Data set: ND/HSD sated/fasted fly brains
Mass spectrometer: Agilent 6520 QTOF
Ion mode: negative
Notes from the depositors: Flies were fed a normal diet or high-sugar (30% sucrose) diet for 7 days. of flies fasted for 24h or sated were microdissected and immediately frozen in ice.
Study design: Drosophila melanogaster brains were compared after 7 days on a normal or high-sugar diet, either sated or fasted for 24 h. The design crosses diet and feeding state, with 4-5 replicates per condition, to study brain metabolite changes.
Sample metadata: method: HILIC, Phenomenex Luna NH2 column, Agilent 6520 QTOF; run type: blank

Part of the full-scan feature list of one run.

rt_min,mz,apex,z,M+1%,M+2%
35.38,370.869,1.0e3,-,-,-
35.38,434.970,7.0e2,-,-,-
35.40,115.075,9.0e2,-,-,-
35.40,138.938,6.6e2,-,-,-
35.40,535.813,6.0e2,-,-,-
35.40,98.952,5.5e2,-,-,-
35.42,969.002,8.7e2,-,-,-
35.42,121.029,6.4e2,-,-,-
35.43,247.047,1.2e3,-,-,-
35.43,1042.041,9.0e2,-,-,-
35.43,605.999,7.8e2,-,-,-
35.43,1062.017,6.0e2,-,-,-
35.43,261.060,5.7e2,-,-,-
35.45,536.810,7.3e2,-,-,-
35.47,356.993,1.2e3,1,37,-
35.47,380.903,7.6e2,-,-,-
35.47,439.873,6.8e2,-,-,-
35.47,536.802,6.3e2,-,-,-
35.48,311.903,5.9e2,-,-,-
35.50,457.830,7.6e2,-,-,-
35.50,552.814,6.0e2,-,-,-
35.53,318.887,9.4e2,-,-,-
35.53,358.884,6.9e2,-,-,-
35.55,233.045,1.1e3,-,-,-
35.55,312.986,5.9e2,-,-,-
35.57,209.067,8.3e2,-,-,-
35.57,517.852,7.0e2,-,-,-
35.58,259.922,6.4e2,-,-,-
35.60,257.924,9.8e2,-,-,-
35.60,120.039,8.9e2,-,-,-
35.60,706.994,7.3e2,-,-,-
35.60,458.825,6.3e2,-,-,-
35.62,214.913,6.1e2,-,-,-
35.62,287.910,5.8e2,-,-,-
35.63,171.139,1.1e3,-,-,-
35.63,115.078,8.1e2,-,-,-
35.63,294.887,7.3e2,-,-,-
35.65,186.973,1.0e3,-,-,-
35.67,293.890,8.4e2,-,-,-
35.68,458.832,6.5e2,-,-,-
35.68,808.001,6.1e2,-,-,-
35.70,209.072,8.0e2,-,-,-
35.70,1003.922,5.5e2,-,-,-
35.70,212.076,5.5e2,-,-,-
35.72,256.235,5.8e2,-,-,-
35.75,199.169,5.5e2,-,-,-
35.77,415.872,6.8e2,-,-,-
35.78,254.908,6.4e2,-,-,-
35.78,261.062,6.1e2,-,-,-
35.80,209.069,7.1e2,-,-,-
35.80,439.880,5.6e2,-,-,-
35.82,457.830,8.0e2,-,-,-
35.82,212.913,5.6e2,-,-,-
35.83,311.912,5.9e2,-,-,-
35.85,272.877,6.4e2,-,-,-
35.87,193.051,1.2e3,-,-,-
35.87,312.904,9.6e2,-,-,-
35.87,214.911,7.7e2,-,-,-
35.87,311.906,6.4e2,-,-,-
35.93,261.057,7.7e2,-,-,-
35.95,129.093,6.0e2,-,-,-
35.97,233.047,8.1e2,-,-,-
35.97,417.079,6.2e2,-,-,-
35.98,235.181,8.1e2,-,-,-
36.02,143.106,1.1e3,-,-,-
36.02,517.846,5.9e2,-,-,-
36.03,272.881,6.0e2,-,-,-
36.03,176.928,5.7e2,-,-,-
36.05,314.902,8.1e2,-,-,-
36.05,174.057,7.7e2,-,-,-
36.07,194.903,7.2e2,-,-,-
36.08,233.042,8.4e2,-,-,-
36.08,380.901,6.1e2,-,-,-
36.10,256.237,6.5e2,-,-,-
36.12,434.969,6.8e2,-,-,-
36.12,380.908,6.2e2,-,-,-
36.13,358.878,1.0e3,-,-,-
36.15,209.933,6.2e2,-,-,-
36.20,312.906,1.3e3,-,-,-
36.20,1031.981,7.9e2,-,-,-
36.20,448.986,5.5e2,-,-,-
36.22,235.181,5.9e2,-,-,-
36.23,552.816,6.2e2,-,-,-
36.23,311.906,5.9e2,-,-,-
36.25,330.916,8.4e2,-,-,-
36.25,138.939,6.8e2,-,-,-
36.25,294.893,5.8e2,-,-,-
36.27,212.075,6.5e2,-,-,-
36.28,261.059,8.2e2,-,-,-
36.28,263.045,6.9e2,-,-,-
36.28,254.908,5.7e2,-,-,-
36.30,727.991,7.0e2,-,-,-
36.32,535.806,7.7e2,-,-,-
36.33,174.061,5.9e2,-,-,-
36.35,330.987,6.5e2,-,-,-
36.37,380.903,8.2e2,-,-,-
36.37,354.854,6.6e2,-,-,-
36.38,1016.989,6.8e2,-,-,-
36.40,691.975,1.2e3,-,-,-
36.40,241.213,6.4e2,-,-,-
36.40,458.828,6.0e2,-,-,-
36.40,374.855,5.9e2,-,-,-
36.40,211.064,5.9e2,-,-,-
36.40,135.970,5.8e2,-,-,-
36.42,352.857,1.2e3,1,31,-
36.42,150.937,8.4e2,-,-,-
36.42,209.936,6.6e2,-,-,-
36.42,94.980,6.6e2,-,-,-
36.42,441.876,5.4e2,-,-,-
36.43,234.922,1.3e3,-,-,-
36.43,233.045,1.3e3,-,-,-
36.43,209.068,9.5e2,-,-,-
36.43,330.914,9.3e2,-,-,-
36.43,417.078,7.6e2,-,-,-
36.43,152.933,7.2e2,-,-,-
36.43,517.851,6.0e2,-,-,-
36.43,260.920,5.9e2,-,-,-
36.43,112.983,5.5e2,-,-,-
36.45,115.077,1.0e3,-,-,-
36.45,214.909,7.5e2,-,-,-
36.45,272.882,6.9e2,-,-,-
36.45,271.083,6.1e2,-,-,-
36.45,994.031,5.4e2,-,-,-
36.47,186.973,1.3e3,-,-,-
36.47,412.823,1.1e3,-,-,-
36.47,121.029,9.3e2,-,-,-
36.47,314.907,8.8e2,-,-,-
36.47,212.912,7.4e2,-,-,-
36.47,176.980,6.3e2,-,-,-
36.47,706.996,6.3e2,-,-,-
36.47,205.161,6.3e2,-,-,-
36.47,168.962,5.8e2,-,-,-
36.48,294.889,6.5e2,-,-,-
36.48,198.954,6.1e2,-,-,-
36.50,98.951,6.8e2,-,-,-
36.50,281.249,6.6e2,-,-,-
36.52,272.878,7.2e2,-,-,-
36.52,294.887,5.8e2,-,-,-
36.53,134.974,9.5e2,-,-,-
36.53,535.807,7.5e2,-,-,-
36.53,176.930,7.1e2,-,-,-
36.53,137.936,5.8e2,-,-,-
36.57,448.985,5.4e2,-,-,-
36.62,256.234,6.6e2,-,-,-
36.63,261.060,6.8e2,-,-,-
36.67,270.885,1.1e3,-,-,-
36.67,156.949,9.6e2,-,-,-
36.73,150.943,7.0e2,-,-,-
36.75,171.141,1.2e3,-,-,-
36.77,235.185,5.5e2,-,-,-
36.78,288.911,1.2e3,-,-,-
36.78,194.903,6.9e2,-,-,-
36.83,412.824,9.3e2,-,-,-
36.85,380.903,9.6e2,-,-,-
36.92,358.881,5.6e2,-,-,-
